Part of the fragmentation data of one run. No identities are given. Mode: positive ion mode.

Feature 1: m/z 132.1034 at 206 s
strong (>30%): 58.025 76.995
medium (5-30%): 91.008 67.012 64.996 50.986 116.008 115.004 52.999
weak (<5%): 59.033 79.007 54.001 65.998 60.038 130.009 101.999 93.007 92.016 115.049 106.026

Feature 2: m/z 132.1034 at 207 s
strong (>30%): 58.024
medium (5-30%): 76.993 77.997 53.001 59.033 64.996 60.039 104.001
weak (<5%): 117.010 103.005 92.008 55.015 80.011 116.007 115.007 93.026 50.983 53.991 57.005 91.008

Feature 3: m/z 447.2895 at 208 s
strong (>30%): 93.023 79.006 431.257 307.073 81.023 67.011 417.192 322.092 334.213 95.039 244.040 135.062 190.026 98.934 390.165 57.029 109.052 308.082 71.019 243.149 120.026 445.112

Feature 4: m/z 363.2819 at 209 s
strong (>30%): 131.009 171.038 211.069 55.014 81.025 159.039 67.013 185.052 91.008 157.025 118.019 161.057 146.030 133.026 105.021 95.014 145.025 115.004 107.013 79.012 184.055 197.055

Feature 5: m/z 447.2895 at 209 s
strong (>30%): 67.011 55.014 107.040 93.024 431.261 91.008 69.026
medium (5-30%): 103.007 81.026 133.047 307.076 105.023 137.023 80.989 83.041 112.027 108.995 56.016 122.997 149.056 79.008 195.122

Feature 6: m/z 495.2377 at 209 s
strong (>30%): 79.011 175.054 119.037 105.020 109.050 74.956 108.030 117.019 80.998 95.041 159.066 156.033 132.030 55.013 118.036 90.008
medium (5-30%): 97.015 348.116 147.025 103.004 215.064 185.053

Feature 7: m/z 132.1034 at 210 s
strong (>30%): 58.025
medium (5-30%): 91.009 76.995 79.009 59.031 67.013 78.005
weak (<5%): 50.985 60.032 49.976 116.004 62.983 89.997 105.024

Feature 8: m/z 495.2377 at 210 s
strong (>30%): 93.023 55.013 117.019 67.012 95.038 129.024 110.011 69.028 86.012 60.002 145.050 200.077 70.022 81.028 381.189 120.037
medium (5-30%): 56.008 214.025 128.020 243.090 173.039 64.996

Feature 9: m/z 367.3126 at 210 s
strong (>30%): 91.007 67.011 81.024 79.009 105.021 117.019 93.022 131.033
medium (5-30%): 94.018 115.004 80.010 129.018 176.075 55.013 107.036 76.993 143.035 132.027 128.010 183.060 168.038 211.086

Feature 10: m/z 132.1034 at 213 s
strong (>30%): 58.065 51.022 59.069
medium (5-30%): 77.038 91.053 79.054 81.067 105.069 89.035 58.995
weak (<5%): 63.018 65.037 106.063 76.928 60.078 62.930

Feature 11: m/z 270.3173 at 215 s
strong (>30%): 57.031
medium (5-30%): 76.994 260.869 58.036 71.043 182.116 191.034 196.028 94.017 118.027 164.020 107.039 100.943
weak (<5%): 85.056 80.999 105.028

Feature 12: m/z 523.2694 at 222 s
strong (>30%): 93.071 137.095 55.054 131.085 166.050 407.245 104.105 150.093 115.036 187.084 57.071 147.103 98.097 124.996 166.123 83.048 67.054 182.105 117.070 121.099 102.093 479.282

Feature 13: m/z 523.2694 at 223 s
strong (>30%): 81.068 67.054 121.092 149.094 91.055 121.069 94.079 83.083 372.245 130.061 116.061 120.077 71.082 301.132 408.258 73.028 110.065 77.038 95.083 106.080 119.081 69.034

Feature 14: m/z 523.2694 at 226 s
strong (>30%): 407.207 105.020 71.041 480.224 433.219 57.027 145.048 118.000 148.064 159.981 147.066 94.025 97.027 408.207 148.041 317.116 289.061 243.042 207.046 162.071 82.018 117.021

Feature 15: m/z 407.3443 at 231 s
strong (>30%): 83.015
medium (5-30%): 55.014 67.011 79.009 81.024 91.007 69.027 93.024
weak (<5%): 76.994 95.039 84.016 105.020 119.036 117.022 131.034 197.078 133.047

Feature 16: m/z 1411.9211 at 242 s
strong (>30%): 1411.918
medium (5-30%): 717.448
weak (<5%): 503.297 955.537 495.333 160.034 603.389 1190.771 1347.584 801.632 904.577 911.399 496.337 1197.782 103.957 1395.256 1403.651 1268.913 1302.207

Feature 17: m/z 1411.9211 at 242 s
strong (>30%): 1411.913
weak (<5%): 489.019 717.444 495.318 1399.314 934.616 503.293 1377.269 190.045 1289.074 983.543 281.172 826.460 449.544 1409.914 1141.567 531.831 1307.756 798.328 782.613 1403.585 1168.135

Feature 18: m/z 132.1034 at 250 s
strong (>30%): 58.064
medium (5-30%): 59.070 65.038 91.054 116.056 77.038 51.022 78.042
weak (<5%): 118.064 56.048 74.922

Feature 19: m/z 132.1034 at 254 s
strong (>30%): 58.065
medium (5-30%): 91.054 59.074 56.051 78.033 60.079
weak (<5%): 65.036 63.022 77.041

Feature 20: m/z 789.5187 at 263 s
strong (>30%): 789.519
medium (5-30%): 673.506 674.512 745.530 746.523
weak (<5%): 727.518 567.393 675.526 728.542 324.195 637.535 253.150 513.379 67.053 246.168 755.555 205.080 747.532 446.288 95.085 336.214 250.072

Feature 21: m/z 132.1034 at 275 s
strong (>30%): 58.065
medium (5-30%): 59.072 65.036 67.051
weak (<5%): 77.037 98.056

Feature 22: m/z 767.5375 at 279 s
strong (>30%): 767.527 81.070 150.090 164.106 312.225 110.060 176.102 213.162 159.115 131.088 199.147 192.136 147.119
medium (5-30%): 145.100 95.086 751.537 93.071 733.546 55.055 101.022 121.099 201.132

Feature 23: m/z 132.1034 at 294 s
strong (>30%): 58.064
medium (5-30%): 77.036 51.022 59.070 118.065 64.924 119.074
weak (<5%): 76.940

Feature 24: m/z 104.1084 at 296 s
strong (>30%): 58.065
medium (5-30%): 51.023 74.920

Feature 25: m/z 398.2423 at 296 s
strong (>30%): 398.242
medium (5-30%): 73.027 105.068 224.147 173.090 314.187 146.097 91.051
weak (<5%): 283.258 123.119 198.127

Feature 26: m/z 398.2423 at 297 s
strong (>30%): 398.243 67.055
medium (5-30%): 91.051 72.077 70.073 57.068 81.070 191.073 214.161 195.992 382.208 81.055 105.068 344.320 149.096 137.096
weak (<5%): 383.243

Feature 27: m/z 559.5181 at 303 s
strong (>30%): 559.513
medium (5-30%): 68.049 191.153 57.069 173.092 357.194 71.083 180.168 258.221 192.153 81.073
weak (<5%): 515.307 514.436 255.076 383.290 110.096 493.328 383.332 457.275 527.237 229.139 467.566

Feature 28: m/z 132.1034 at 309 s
strong (>30%): 58.066
medium (5-30%): 64.927 62.929 52.030 59.073
weak (<5%): 65.041 61.085 55.018 106.929 73.030

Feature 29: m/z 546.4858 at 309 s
strong (>30%): 546.479 143.082 493.842 109.072 97.099 68.049 450.367 177.135 488.361 57.065 520.255
medium (5-30%): 307.331 321.932 176.147 420.334 134.057 479.346 495.192 112.079 442.206 279.088 460.363

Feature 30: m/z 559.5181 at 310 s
strong (>30%): 559.513
medium (5-30%): 516.323 232.201 146.089 212.103 545.499 226.108
weak (<5%): 105.066 515.314 179.078 384.059 515.345 516.447 515.416 137.112 125.126

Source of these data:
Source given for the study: Marine sponges, algae and tunicates
Preparation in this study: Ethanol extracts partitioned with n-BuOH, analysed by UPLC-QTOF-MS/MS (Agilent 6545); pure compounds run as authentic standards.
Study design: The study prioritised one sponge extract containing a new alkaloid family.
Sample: extract: n-BuOH partition of EtOH extract; material: marine sponge n-BuOH extract; method: UPLC-QTOF MS/MS, Agilent 6545
Dataset: Marine Specimens Lab
Repository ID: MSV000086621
